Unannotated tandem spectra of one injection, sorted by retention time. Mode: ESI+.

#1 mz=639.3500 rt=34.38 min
strong (>30%): 583.2540
medium (5-30%): 394.0943 395.0957 526.1879 527.1915 582.2510
weak (<5%): 283.2623 331.1340 337.0294 338.0293 387.1977 393.0907 433.1567 471.1286

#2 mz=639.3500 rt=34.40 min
strong (>30%): 583.2783
medium (5-30%): 582.3601 622.3530
weak (<5%): 283.2668 387.0581 433.1302 526.2731 527.2972 581.4675 584.2454 621.4302

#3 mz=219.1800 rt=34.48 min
strong (>30%): 140.9407 201.1003 203.2034
medium (5-30%): 95.0298 108.1207 135.1659 137.1047 142.0478 149.1365 160.0895 163.1497
weak (<5%): 159.0792 191.0280

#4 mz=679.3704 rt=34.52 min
strong (>30%): 184.0303 461.4310 621.3888 661.4222 662.4072
medium (5-30%): 398.4658 416.0635 437.2104 441.1043 519.3425 563.0051 619.5629 638.5126 644.2920

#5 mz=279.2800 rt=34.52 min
strong (>30%): 223.0539 261.2614
medium (5-30%): 97.1016 123.1174 164.1439 178.0635 188.2116 222.1099 225.2183 262.2270 270.2764

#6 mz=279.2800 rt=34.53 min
strong (>30%): 223.0977 261.2143 262.2081 263.2887
medium (5-30%): 109.0617 149.0206 151.1628 167.1063 205.1041 209.1415 215.1836 221.1873 236.1874 245.2603

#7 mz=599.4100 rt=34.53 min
strong (>30%): 219.1765 220.1798 221.1828
medium (5-30%): 120.9835 163.1122 179.0500 310.9173 369.3412 474.8556 476.4773 561.9251
weak (<5%): 129.9329 357.9015 383.8231

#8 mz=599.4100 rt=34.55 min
strong (>30%): 219.1340 220.1326 221.1127
medium (5-30%): 525.2298 526.2757 581.8157 582.4384
weak (<5%): 204.1702 313.3526 368.6889 530.5723 543.2457 544.3514 580.3848

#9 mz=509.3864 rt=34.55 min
strong (>30%): 223.0543 509.3866
medium (5-30%): 241.0650 279.1173 297.1282 397.0641 453.1276
weak (<5%): 141.0713 143.0870 159.0822 175.0172 205.0434 239.0499 453.2197

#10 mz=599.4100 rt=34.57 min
strong (>30%): 219.1356 220.1511 221.1288 582.3843
medium (5-30%): 526.2837 581.6326
weak (<5%): 203.1830 204.2366 205.1548 313.3254 525.2714 543.2960 544.3148 580.8152

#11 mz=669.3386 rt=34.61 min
strong (>30%): 369.1864 557.2118 613.2750 669.3378
medium (5-30%): 181.0278 245.0963 283.1122 313.1230
weak (<5%): 227.0499 339.1757 353.1915 383.2024 501.1484 624.3253

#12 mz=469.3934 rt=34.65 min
strong (>30%): 397.2773 451.3782
medium (5-30%): 325.2234 379.2675 413.0410
weak (<5%): 397.8849 415.3907

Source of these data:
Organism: Mus musculus
Mass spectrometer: LTQ Orbitrap Velos
Preparation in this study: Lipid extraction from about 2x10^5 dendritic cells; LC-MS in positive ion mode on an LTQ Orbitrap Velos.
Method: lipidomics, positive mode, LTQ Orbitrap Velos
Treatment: West Nile virus wild type (WNV-NY)
Material: dendritic cells
Time: 12 h
Study: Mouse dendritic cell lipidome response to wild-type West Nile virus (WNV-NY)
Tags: omics, proteomics, West Nile virus
